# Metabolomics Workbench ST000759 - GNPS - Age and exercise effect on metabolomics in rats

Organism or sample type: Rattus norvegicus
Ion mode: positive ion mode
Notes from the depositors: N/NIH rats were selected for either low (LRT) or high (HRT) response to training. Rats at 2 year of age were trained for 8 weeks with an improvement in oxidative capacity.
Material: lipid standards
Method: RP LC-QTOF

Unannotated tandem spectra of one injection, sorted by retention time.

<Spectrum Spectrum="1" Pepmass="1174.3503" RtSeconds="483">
<mzs>177.128 1114.376 1114.608 1154.267 1174.349</mzs>
<intensities>0.5 3.0 1.7 1.7 100.0</intensities>
</Spectrum>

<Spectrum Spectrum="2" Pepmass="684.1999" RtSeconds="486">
<mzs>73.049 147.065 207.032 221.084 266.999 281.051 295.103 324.986 341.017 355.070 400.984 429.088 445.122 475.003 489.056 684.201</mzs>
<intensities>0.6 1.4 2.8 4.6 2.4 3.1 1.1 0.8 18.6 11.2 2.2 26.3 0.7 0.7 1.0 100.0</intensities>
</Spectrum>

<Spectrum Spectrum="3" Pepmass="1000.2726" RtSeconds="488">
<mzs>266.998 268.997 281.049 341.003 341.020 355.063 371.100 372.101 429.073 431.076 445.107 445.123 447.113 503.095 503.113 896.420 938.032 940.074 940.328 940.500 965.259 1000.283</mzs>
<intensities>2.5 2.6 6.7 2.2 3.4 13.7 8.2 3.8 2.8 2.4 1.6 8.0 2.5 2.6 2.6 1.2 4.8 2.4 9.2 3.6 7.3 100.0</intensities>
</Spectrum>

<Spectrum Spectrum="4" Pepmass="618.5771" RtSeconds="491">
<mzs>88.077 88.114 228.269 553.453 616.600 618.572</mzs>
<intensities>12.9 59.7 0.9 0.7 1.0 100.0</intensities>
</Spectrum>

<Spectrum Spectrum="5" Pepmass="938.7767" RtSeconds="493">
<mzs>113.129 149.024 149.061 167.029 167.072 261.146 279.159 391.284 408.307 419.340 419.355 475.411 531.463 548.501 938.781</mzs>
<intensities>1.0 14.4 4.9 9.5 2.1 4.6 10.9 100.0 10.0 5.6 27.1 48.4 11.8 87.7 44.8</intensities>
</Spectrum>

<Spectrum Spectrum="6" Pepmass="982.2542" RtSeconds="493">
<mzs>207.032 223.065 266.999 281.051 297.082 341.018 355.070 371.101 415.034 429.086 445.120 503.108 519.138 593.159 595.136 982.255</mzs>
<intensities>0.6 1.2 2.6 5.6 1.8 6.9 20.2 21.9 1.0 9.9 14.8 1.9 3.6 0.7 0.6 100.0</intensities>
</Spectrum>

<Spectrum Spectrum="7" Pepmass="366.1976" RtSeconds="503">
<mzs>88.114 201.047 204.052 223.099 279.092 306.041 349.295 366.200</mzs>
<intensities>32.3 11.3 1.7 3.0 100.0 1.9 2.3 33.6</intensities>
</Spectrum>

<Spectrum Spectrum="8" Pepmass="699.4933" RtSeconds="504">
<mzs>120.965 253.261 309.128 429.228 447.252 579.533 601.518 699.492</mzs>
<intensities>0.7 0.5 0.8 0.8 1.6 20.1 24.2 100.0</intensities>
</Spectrum>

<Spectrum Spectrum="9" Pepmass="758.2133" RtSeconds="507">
<mzs>147.065 207.032 221.085 266.998 281.050 295.105 326.966 341.018 355.070 415.035 429.089 503.107 741.186 758.219</mzs>
<intensities>1.6 1.1 3.1 0.7 15.4 0.6 1.4 7.0 4.5 4.8 8.0 11.0 0.8 100.0</intensities>
</Spectrum>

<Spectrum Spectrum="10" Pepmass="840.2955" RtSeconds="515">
<mzs>83.087 99.094 100.113 450.331 717.974 744.446 763.513 775.533 780.031 793.540 804.434 823.589 840.300</mzs>
<intensities>1.0 1.3 10.2 0.7 0.9 1.4 6.4 8.6 0.9 1.4 0.9 1.4 100.0</intensities>
</Spectrum>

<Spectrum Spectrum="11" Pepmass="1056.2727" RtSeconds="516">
<mzs>223.062 266.999 281.051 297.081 341.017 355.070 371.100 415.037 429.088 445.119 503.105 519.137 1056.274</mzs>
<intensities>0.8 1.8 3.4 1.1 4.6 14.4 17.7 0.6 8.8 12.1 1.8 2.5 100.0</intensities>
</Spectrum>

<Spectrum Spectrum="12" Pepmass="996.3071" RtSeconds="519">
<mzs>221.085 223.063 266.999 281.051 297.083 341.017 355.070 371.101 415.038 429.089 445.120 503.105 519.141 593.157 996.301</mzs>
<intensities>0.6 0.8 2.2 4.0 1.1 5.4 15.4 19.3 0.9 9.6 13.8 1.9 2.2 0.6 100.0</intensities>
</Spectrum>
